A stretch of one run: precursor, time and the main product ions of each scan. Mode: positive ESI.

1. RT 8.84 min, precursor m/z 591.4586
idx M/Z RelativeIntensity
1 131.0933 7
2 165.0922 7
3 177.0528 7
4 177.0740 8
5 205.1082 7
6 249.1203 6
7 249.1830 7
8 253.2125 6
9 282.1972 6
10 300.2556 6
11 301.1760 7
12 303.9248 9
13 321.2396 18
14 321.2711 6
15 322.2407 7
16 467.2786 9
17 547.2675 6
18 591.4573 100

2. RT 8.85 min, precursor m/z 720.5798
idx M/Z RelativeIntensity
1 121.1040 10
2 137.0559 12
3 164.9262 9
4 165.1612 9
5 184.0744 100
6 264.2668 9
7 298.1719 10
8 342.3055 11
9 357.0094 10
10 369.3167 10
11 371.1588 9
12 383.3140 11
13 577.5164 11
14 578.5052 11
15 579.5373 23
16 580.3419 11
17 580.5307 25
18 720.5837 14

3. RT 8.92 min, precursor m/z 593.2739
idx M/Z RelativeIntensity
1 164.9336 11
2 178.1572 15
3 201.1049 13
4 212.0724 14
5 214.1269 15
6 235.1249 11
7 243.2748 13
8 245.1072 11
9 293.2013 12
10 335.2567 29
11 417.2457 13
12 447.2705 14
13 505.2307 11
14 505.3379 12
15 511.2491 12
16 533.2582 19
17 591.2496 12
18 593.2778 100

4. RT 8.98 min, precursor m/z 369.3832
idx M/Z RelativeIntensity
1 109.1055 17
2 131.0911 15
3 135.1158 14
4 151.1162 14
5 184.0702 31
6 193.9729 15
7 201.1646 16
8 203.1741 14
9 211.8791 14
10 213.1164 17
11 233.2304 16
12 247.2571 17
13 265.2847 14
14 285.0161 16
15 307.1564 14
16 324.3268 100
17 325.3299 26
18 369.3857 14

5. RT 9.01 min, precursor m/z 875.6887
idx M/Z RelativeIntensity
1 206.1485 8
2 391.2195 8
3 428.3574 12
4 446.3289 7
5 448.2444 7
6 449.3393 100
7 449.4725 11
8 450.3398 33
9 451.3316 12
10 451.3437 8
11 467.1881 7
12 467.3494 90
13 467.4287 7
14 468.3519 40
15 469.3554 18
16 486.1836 8
17 486.3633 9
18 676.9559 7

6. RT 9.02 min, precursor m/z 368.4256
idx M/Z RelativeIntensity
1 79.0567 16
2 93.0713 9
3 97.1009 10
4 107.0944 13
5 126.9814 9
6 183.1885 8
7 184.0726 12
8 189.1696 8
9 196.9798 11
10 237.0403 8
11 247.1880 14
12 251.0691 11
13 255.1011 11
14 264.2622 8
15 268.2813 8
16 324.3268 26
17 349.3299 12
18 368.4255 100

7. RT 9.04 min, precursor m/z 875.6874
idx M/Z RelativeIntensity
1 176.0620 4
2 184.0772 6
3 196.0656 5
4 207.1341 4
5 249.3112 5
6 345.2350 4
7 447.3275 5
8 449.3387 100
9 450.3438 28
10 451.3434 7
11 456.1469 5
12 467.3503 76
13 468.3502 32
14 469.3513 6
15 488.2672 5
16 577.5209 7
17 741.1722 4
18 756.5613 5

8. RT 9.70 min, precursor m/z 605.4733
idx M/Z RelativeIntensity
1 106.9627 4
2 122.0989 3
3 123.0497 4
4 216.1329 3
5 263.2418 3
6 264.2748 4
7 285.2403 4
8 307.2249 13
9 308.2277 6
10 309.1164 5
11 321.2383 20
12 322.2418 6
13 417.3189 4
14 506.3171 5
15 523.1703 3
16 577.3995 3
17 603.4085 9
18 605.4745 100

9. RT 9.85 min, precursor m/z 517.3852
idx M/Z RelativeIntensity
1 123.0386 12
2 124.0882 13
3 127.9822 12
4 151.1133 13
5 176.1306 14
6 185.0953 14
7 195.1203 15
8 199.0972 13
9 201.1443 15
10 202.1096 13
11 205.1932 13
12 275.1683 16
13 344.7623 15
14 389.2948 13
15 419.1604 13
16 515.3613 37
17 515.4648 14
18 517.3852 100

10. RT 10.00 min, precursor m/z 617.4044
idx M/Z RelativeIntensity
1 98.9250 27
2 115.0731 19
3 157.1237 23
4 177.1238 20
5 189.1604 19
6 206.1410 17
7 215.1681 28
8 239.1040 17
9 280.2730 19
10 281.8627 18
11 285.2401 17
12 315.2947 20
13 442.4195 24
14 447.3922 21
15 459.4001 21
16 615.4467 21
17 615.5825 47
18 617.4050 100

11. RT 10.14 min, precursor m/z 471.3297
idx M/Z RelativeIntensity
1 98.9252 12
2 102.0637 11
3 165.0513 16
4 197.1306 9
5 199.9877 13
6 205.0740 11
7 253.1492 12
8 305.1736 11
9 312.1197 15
10 343.2256 9
11 345.1728 12
12 345.3722 10
13 351.1295 11
14 362.2038 12
15 393.2985 9
16 411.3312 10
17 469.3895 28
18 471.3284 100

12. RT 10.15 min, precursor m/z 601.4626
idx M/Z RelativeIntensity
1 152.9543 10
2 174.9694 11
3 176.0650 10
4 214.1040 9
5 226.1955 11
6 266.1951 11
7 284.8174 16
8 301.0794 9
9 302.1324 11
10 367.2339 11
11 373.2504 12
12 415.6969 10
13 430.2999 9
14 434.3712 11
15 486.0787 10
16 596.3251 10
17 598.3073 10
18 601.4646 100

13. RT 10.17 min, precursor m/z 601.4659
idx M/Z RelativeIntensity
1 95.0882 21
2 167.1086 15
3 218.1694 17
4 233.1759 13
5 235.2354 12
6 236.1296 12
7 293.1615 13
8 307.1535 17
9 347.1001 18
10 353.2414 14
11 372.9323 15
12 383.9453 13
13 415.2355 18
14 417.3811 12
15 431.1462 17
16 436.3170 16
17 555.4459 14
18 601.4694 100

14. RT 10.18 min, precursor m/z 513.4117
idx M/Z RelativeIntensity
1 83.0653 7
2 192.8890 6
3 226.8925 5
4 228.1446 6
5 267.1948 5
6 273.9336 7
7 283.2599 6
8 309.1625 5
9 336.8035 5
10 341.1147 6
11 363.7829 6
12 408.7910 6
13 427.2924 6
14 430.2708 5
15 453.7814 5
16 465.3167 9
17 471.0889 5
18 513.4109 100

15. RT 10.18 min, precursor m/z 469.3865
idx M/Z RelativeIntensity
1 90.9814 14
2 140.1479 12
3 154.0650 12
4 172.9714 13
5 174.1027 10
6 181.1575 11
7 189.1335 12
8 310.0719 9
9 323.0905 8
10 407.3093 13
11 410.3559 9
12 412.3336 17
13 421.3615 8
14 433.4102 10
15 435.4570 8
16 467.2354 10
17 467.5319 9
18 469.3861 100

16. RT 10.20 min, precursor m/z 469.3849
idx M/Z RelativeIntensity
1 93.0712 11
2 142.1243 10
3 159.0440 8
4 173.0209 9
5 251.0908 10
6 271.1111 10
7 273.1080 11
8 321.0424 9
9 360.3027 10
10 362.6799 9
11 385.2265 8
12 395.0579 9
13 405.3333 10
14 445.3933 9
15 467.2218 9
16 467.3206 9
17 467.3636 9
18 469.3848 100

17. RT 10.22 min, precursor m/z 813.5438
idx M/Z RelativeIntensity
1 184.0732 68
2 207.9984 100
3 208.0325 16
4 268.2645 8
5 284.9650 8
6 389.2413 8
7 428.2768 9
8 462.1568 8
9 546.6620 8
10 579.5413 8
11 593.4875 8
12 605.5460 32
13 606.5690 12
14 627.5399 15
15 630.5443 9
16 631.5771 11
17 756.5584 8
18 813.5381 12

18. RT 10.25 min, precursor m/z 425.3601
idx M/Z RelativeIntensity
1 105.0716 8
2 109.0991 7
3 121.1060 8
4 123.0454 6
5 140.9964 8
6 149.1273 7
7 162.1350 10
8 185.8915 8
9 201.1164 8
10 293.1200 7
11 324.3387 6
12 355.9432 9
13 368.3696 8
14 381.2111 6
15 381.2615 7
16 407.3654 7
17 423.8582 10
18 425.3586 100

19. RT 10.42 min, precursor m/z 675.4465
idx M/Z RelativeIntensity
1 99.0813 56
2 115.0753 66
3 157.1220 57
4 214.1385 54
5 215.1684 59
6 242.2867 59
7 267.1229 57
8 313.1946 59
9 329.2037 64
10 342.7831 53
11 407.4171 67
12 410.0574 55
13 519.0544 58
14 597.5138 61
15 619.4214 72
16 636.4218 58
17 657.2095 56
18 675.4396 100

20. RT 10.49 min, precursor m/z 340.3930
idx M/Z RelativeIntensity
1 100.8539 8
2 117.0711 11
3 121.0991 8
4 133.0712 9
5 175.0818 10
6 236.1742 10
7 247.1685 9
8 284.3005 5
9 296.2483 5
10 296.2928 7
11 338.3767 11
12 340.3914 100

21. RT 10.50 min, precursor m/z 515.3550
idx M/Z RelativeIntensity
1 107.9640 15
2 156.9549 17
3 193.0375 15
4 245.0884 15
5 256.2732 15
6 283.2679 36
7 299.1671 16
8 301.2060 17
9 327.8700 16
10 375.2873 14
11 429.2681 14
12 442.9167 19
13 445.2038 15
14 446.8200 23
15 470.3026 21
16 483.2674 14
17 513.4124 20
18 515.3517 100

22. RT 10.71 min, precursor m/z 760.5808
idx M/Z RelativeIntensity
1 148.0737 7
2 184.0731 100
3 185.1136 7
4 186.0803 7
5 239.1831 7
6 239.2354 9
7 281.0471 11
8 299.0613 13
9 300.0624 6
10 355.0605 11
11 415.0345 7
12 429.0852 10
13 503.1092 8
14 504.1000 7
15 756.9924 7
16 757.4733 8
17 758.5649 7
18 760.5858 13

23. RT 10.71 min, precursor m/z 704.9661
idx M/Z RelativeIntensity
1 99.0829 17
2 157.1225 35
3 206.1422 19
4 215.1424 18
5 273.2022 19
6 287.2638 16
7 295.8543 20
8 313.2701 22
9 320.2759 17
10 390.3137 21
11 429.2672 26
12 521.1060 16
13 607.3959 21
14 663.4551 27
15 664.4481 24
16 701.5183 16
17 703.4001 17
18 704.9614 100

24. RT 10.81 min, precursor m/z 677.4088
idx M/Z RelativeIntensity
1 123.0454 15
2 142.9445 14
3 175.1350 12
4 182.8954 14
5 210.0483 12
6 258.8741 14
7 269.1512 14
8 278.1942 13
9 290.9087 12
10 291.2139 18
11 343.7734 13
12 437.2634 13
13 496.2834 24
14 503.3699 13
15 510.2571 12
16 632.9022 14
17 664.4258 13
18 677.4059 100

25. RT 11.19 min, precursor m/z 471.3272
idx M/Z RelativeIntensity
1 76.0822 12
2 82.9456 10
3 138.9055 11
4 150.1276 20
5 169.0950 10
6 190.9004 16
7 219.1738 11
8 274.7594 11
9 353.2623 14
10 354.1596 16
11 371.1555 11
12 399.8250 15
13 406.7590 10
14 425.3115 11
15 428.2025 11
16 469.2000 12
17 469.3907 24
18 471.3285 100

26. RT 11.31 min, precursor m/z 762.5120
idx M/Z RelativeIntensity
1 80.9503 12
2 101.0820 11
3 157.1201 12
4 184.0745 100
5 200.1254 12
6 204.1527 12
7 206.1409 26
8 216.1712 13
9 226.9525 17
10 313.1460 12
11 322.2266 12
12 324.1564 14
13 380.9281 11
14 388.9622 11
15 394.2491 11
16 731.0504 12
17 760.5850 14
18 762.5045 23

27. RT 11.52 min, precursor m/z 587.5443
idx M/Z RelativeIntensity
1 135.0041 10
2 158.9583 9
3 162.9960 10
4 191.1417 10
5 202.8501 9
6 254.1483 9
7 256.9638 8
8 301.0951 9
9 313.1971 10
10 316.1415 9
11 339.2067 10
12 432.1470 10
13 483.3365 8
14 502.1374 8
15 529.2652 9
16 546.3907 9
17 585.8638 12
18 587.5472 100

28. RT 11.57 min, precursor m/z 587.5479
idx M/Z RelativeIntensity
1 87.0432 15
2 134.0157 7
3 145.0639 7
4 168.8964 9
5 191.0327 7
6 216.9266 10
7 226.9529 7
8 232.1567 8
9 253.0953 7
10 284.2946 8
11 381.2228 7
12 429.2900 8
13 430.2873 9
14 530.6084 7
15 585.4335 7
16 585.4855 9
17 585.5646 7
18 587.5494 100

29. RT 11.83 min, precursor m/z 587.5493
idx M/Z RelativeIntensity
1 89.0615 12
2 182.9600 11
3 189.1172 11
4 222.0264 14
5 250.9874 14
6 268.8546 12
7 310.2638 12
8 347.0848 15
9 368.9998 13
10 409.3230 12
11 433.2864 16
12 471.1410 16
13 517.3043 12
14 565.3743 14
15 584.3433 11
16 585.3270 12
17 585.4291 20
18 587.5465 100

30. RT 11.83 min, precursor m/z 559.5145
idx M/Z RelativeIntensity
1 87.0470 17
2 116.1442 21
3 124.0840 13
4 160.9881 18
5 178.9916 18
6 184.8875 15
7 270.9745 14
8 320.2742 18
9 413.2000 13
10 447.3008 14
11 457.2751 15
12 477.4659 22
13 511.4345 14
14 515.3303 25
15 545.2837 16
16 551.7596 16
17 557.1987 14
18 559.5167 100

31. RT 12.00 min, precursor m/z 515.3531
idx M/Z RelativeIntensity
1 90.9764 16
2 118.1272 12
3 148.9363 14
4 172.0700 14
5 176.8696 12
6 181.9471 16
7 185.8848 13
8 210.8809 12
9 244.0406 12
10 263.1121 14
11 294.2090 14
12 349.1751 12
13 371.2200 13
14 381.3262 12
15 401.2271 14
16 513.3433 22
17 513.4254 13
18 515.3545 100

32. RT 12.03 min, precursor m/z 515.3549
idx M/Z RelativeIntensity
1 104.9717 14
2 152.9885 14
3 256.2661 18
4 258.7842 16
5 283.2629 17
6 284.8174 14
7 305.2009 13
8 320.0495 13
9 323.1366 13
10 343.0334 20
11 371.1865 14
12 373.3150 15
13 387.2111 18
14 451.2480 14
15 469.3168 25
16 512.4995 14
17 513.4016 22
18 515.3546 100

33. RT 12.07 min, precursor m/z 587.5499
idx M/Z RelativeIntensity
1 125.1072 18
2 126.0316 14
3 146.9137 17
4 147.0173 14
5 158.9670 30
6 176.0917 15
7 189.0165 14
8 226.9591 14
9 277.1383 17
10 283.1470 14
11 310.2545 22
12 371.2493 17
13 399.0562 17
14 409.3188 16
15 476.3253 17
16 536.8464 16
17 576.4564 15
18 587.5504 100

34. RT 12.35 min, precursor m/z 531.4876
idx M/Z RelativeIntensity
1 124.0908 13
2 135.0050 27
3 150.9965 13
4 165.0541 15
5 184.9804 14
6 226.9558 12
7 236.9366 12
8 287.1074 13
9 313.2167 16
10 321.2037 12
11 324.8264 12
12 331.1299 13
13 356.2665 13
14 363.1431 14
15 372.1686 13
16 529.3600 12
17 529.4524 13
18 531.4832 100

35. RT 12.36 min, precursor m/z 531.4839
idx M/Z RelativeIntensity
1 121.0973 14
2 136.0878 13
3 137.0565 14
4 184.9792 14
5 226.9493 13
6 240.0397 13
7 245.0859 13
8 345.2721 14
9 352.8110 13
10 362.9226 16
11 387.2114 13
12 412.9046 18
13 417.3314 13
14 483.3123 14
15 529.3268 14
16 529.4124 38
17 529.4549 14
18 531.4852 100

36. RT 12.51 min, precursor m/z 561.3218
idx M/Z RelativeIntensity
1 107.9702 15
2 124.0902 16
3 134.0222 12
4 138.9031 12
5 162.9956 12
6 176.0670 13
7 197.1104 12
8 197.9317 15
9 241.8997 16
10 269.1537 14
11 285.2096 12
12 312.3469 13
13 371.1642 22
14 515.3316 23
15 516.3347 15
16 559.3829 76
17 559.5189 79
18 561.3243 100

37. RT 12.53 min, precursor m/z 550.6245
idx M/Z RelativeIntensity
1 158.9603 11
2 179.0650 12
3 196.1065 12
4 209.8542 11
5 216.9100 11
6 228.9199 17
7 298.9258 11
8 322.8102 14
9 340.9771 12
10 345.0378 20
11 345.2409 11
12 385.1538 13
13 393.1661 12
14 399.0291 14
15 407.2309 15
16 438.7878 11
17 463.0999 11
18 550.6241 100

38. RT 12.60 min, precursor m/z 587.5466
idx M/Z RelativeIntensity
1 83.8988 11
2 216.9720 10
3 218.9206 11
4 273.1503 12
5 277.1764 10
6 278.8867 11
7 283.2993 10
8 314.6734 11
9 325.2155 10
10 327.1829 11
11 357.1321 11
12 358.3315 11
13 401.2768 11
14 443.2012 11
15 471.4112 11
16 565.3770 11
17 565.8781 10
18 587.5436 100

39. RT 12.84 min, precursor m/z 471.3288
idx M/Z RelativeIntensity
1 90.9791 13
2 121.1012 10
3 162.0509 12
4 170.9662 14
5 180.8893 10
6 191.1831 19
7 213.0486 11
8 236.1374 11
9 236.8894 10
10 241.0347 11
11 242.8465 9
12 274.7688 11
13 343.2646 12
14 427.9879 12
15 430.3104 10
16 469.3026 21
17 469.3816 29
18 471.3260 100

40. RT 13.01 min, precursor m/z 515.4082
idx M/Z RelativeIntensity
1 56.8916 64
2 115.0237 59
3 124.1254 49
4 143.0173 100
5 164.0432 76
6 165.0479 56
7 255.1220 55
8 257.2736 57
9 271.1264 51
10 274.2722 63
11 283.2585 78
12 359.1740 54
13 397.0780 74
14 407.1909 50
15 469.3058 91
16 497.8523 54
17 512.4885 56
18 513.4949 77

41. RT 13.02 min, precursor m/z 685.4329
idx M/Z RelativeIntensity
1 87.0446 14
2 90.9771 13
3 96.9320 13
4 111.1198 13
5 127.1466 16
6 133.0851 15
7 158.0597 14
8 158.1247 15
9 229.1095 15
10 232.2039 17
11 266.9563 15
12 283.1782 17
13 287.1830 13
14 522.7637 14
15 537.3842 14
16 683.4328 19
17 683.5295 14
18 685.4385 100

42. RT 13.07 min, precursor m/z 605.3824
idx M/Z RelativeIntensity
1 115.0201 14
2 181.0586 13
3 284.2378 12
4 403.1319 11
5 405.1180 14
6 503.3344 9
7 520.8595 14
8 536.9485 12
9 537.3969 100
10 538.2831 14
11 538.4005 38
12 539.0582 9
13 539.4072 15
14 602.4620 13
15 602.5107 10
16 603.3496 24
17 603.4132 53
18 603.4824 11

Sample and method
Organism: Mus musculus
Mass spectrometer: maXis
Extract: ethanol-water (9:1)
Method: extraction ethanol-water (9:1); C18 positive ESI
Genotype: specific pathogen free
Sex: female
Health: healthy
Project: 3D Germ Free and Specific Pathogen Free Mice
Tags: mouse
Repository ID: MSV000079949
